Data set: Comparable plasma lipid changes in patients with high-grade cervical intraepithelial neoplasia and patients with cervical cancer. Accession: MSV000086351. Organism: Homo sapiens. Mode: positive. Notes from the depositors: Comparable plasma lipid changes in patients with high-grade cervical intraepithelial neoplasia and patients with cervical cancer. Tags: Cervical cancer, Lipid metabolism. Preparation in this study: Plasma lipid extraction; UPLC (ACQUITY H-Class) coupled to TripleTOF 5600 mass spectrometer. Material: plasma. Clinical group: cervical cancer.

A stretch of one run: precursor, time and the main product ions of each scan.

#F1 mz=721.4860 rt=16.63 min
idx	Mass	INTENSITY
1	721.5060	1.00
2	721.4908	0.89
3	721.5212	0.48
4	721.4757	0.45
5	721.5288	0.40
6	721.3770	0.37
7	721.3580	0.29
8	721.3960	0.22
9	721.4605	0.22
10	721.5440	0.22

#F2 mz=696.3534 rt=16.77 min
idx	Mass	INTENSITY
1	696.3520	1.00
2	696.3632	0.75
3	59.0625	0.10
4	652.8712	0.10

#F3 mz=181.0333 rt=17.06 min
idx	Mass	INTENSITY
1	181.0336	1.00
2	139.9967	0.92
3	122.9702	0.62
4	163.9955	0.46
5	122.9671	0.31
6	122.9781	0.31
7	120.9698	0.23

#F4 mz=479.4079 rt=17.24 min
idx	Mass	INTENSITY
1	88.1095	1.00
2	88.1122	1.00
3	479.4093	1.00
4	88.1148	0.76
5	88.1175	0.63
6	89.1190	0.49
7	59.0611	0.37
8	421.2344	0.24

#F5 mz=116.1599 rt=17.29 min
idx	Mass	INTENSITY
1	74.0981	1.00
2	72.0822	0.05

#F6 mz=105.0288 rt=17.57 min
idx	Mass	INTENSITY
1	105.0253	1.00
2	105.0296	0.63
3	61.0064	0.12
4	61.0109	0.12
5	62.0872	0.12
6	62.9799	0.12
7	62.9877	0.12
8	62.9922	0.12
9	76.9578	0.12
10	77.0086	0.12

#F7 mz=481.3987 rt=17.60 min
idx	Mass	INTENSITY
1	481.3950	1.00
2	481.4043	0.54
3	59.0656	0.10

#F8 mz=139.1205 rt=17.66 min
idx	Mass	INTENSITY
1	139.1223	1.00
2	97.0731	0.11
3	97.0759	0.11
4	61.0350	0.05
5	69.0333	0.05
6	69.0403	0.05
7	69.0509	0.05
8	80.9484	0.05
9	83.0633	0.05
10	93.0672	0.05

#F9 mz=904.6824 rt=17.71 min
idx	Mass	INTENSITY
1	904.6897	1.00
2	904.7109	0.77
3	904.6769	0.66
4	904.7025	0.66
5	904.7237	0.55
6	904.6685	0.45
7	904.5452	0.34
8	904.8257	0.34
9	904.7365	0.28
10	904.6132	0.22

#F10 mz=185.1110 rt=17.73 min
idx	Mass	INTENSITY
1	185.1135	1.00
2	84.0851	0.23
3	142.9683	0.14
4	84.0786	0.09
5	126.0939	0.09
6	142.9430	0.09
7	166.9602	0.09
8	167.9713	0.09

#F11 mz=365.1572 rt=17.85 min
idx	Mass	INTENSITY
1	365.1593	1.00
2	365.1539	0.78
3	263.0376	0.11
4	304.9581	0.11

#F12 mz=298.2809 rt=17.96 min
idx	Mass	INTENSITY
1	298.2839	1.00
2	298.2766	0.72
3	248.2447	0.22
4	248.2514	0.17
5	266.2555	0.17
6	280.2703	0.05
7	281.2030	0.05
8	281.2315	0.05
9	282.0448	0.05

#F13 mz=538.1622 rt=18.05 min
idx	Mass	INTENSITY
1	538.1559	1.00
2	538.1657	0.86
3	521.1277	0.24
4	281.0513	0.14
5	282.0493	0.09
6	505.0906	0.09
7	521.1406	0.09
8	149.0596	0.05
9	207.0377	0.05
10	283.0421	0.05

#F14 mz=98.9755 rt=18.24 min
idx	Mass	INTENSITY
1	98.9771	1.00
2	98.9728	0.73
3	54.9904	0.13
4	72.0450	0.13
5	54.9851	0.09
6	55.0008	0.09
7	58.0686	0.09
8	58.0772	0.09
9	56.9671	0.04
10	56.9735	0.04

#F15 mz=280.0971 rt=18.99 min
idx	Mass	INTENSITY
1	150.0271	1.00
2	149.0216	0.77
3	150.0237	0.65
4	150.0306	0.42
5	206.0873	0.38
6	206.0975	0.23
7	206.0812	0.19
8	205.0764	0.12
9	205.0845	0.12

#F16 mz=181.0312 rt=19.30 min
idx	Mass	INTENSITY
1	140.0040	1.00
2	98.9759	0.81
3	98.9787	0.66
4	139.9990	0.66
5	181.0304	0.57
6	139.9956	0.52
7	98.9716	0.43
8	98.9829	0.34

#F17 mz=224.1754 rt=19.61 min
idx	Mass	INTENSITY
1	224.1770	1.00
2	207.1516	0.41
3	182.1229	0.29
4	207.1638	0.29
5	121.0587	0.21
6	138.9675	0.21
7	165.1032	0.21
8	179.9918	0.21
9	182.1592	0.21

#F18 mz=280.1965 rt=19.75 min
idx	Mass	INTENSITY
1	150.0236	1.00
2	149.0250	0.95
3	149.0216	0.84
4	206.0873	0.44
5	206.0934	0.40
6	206.0833	0.36
7	149.0302	0.33
8	149.0336	0.19
9	205.0805	0.18
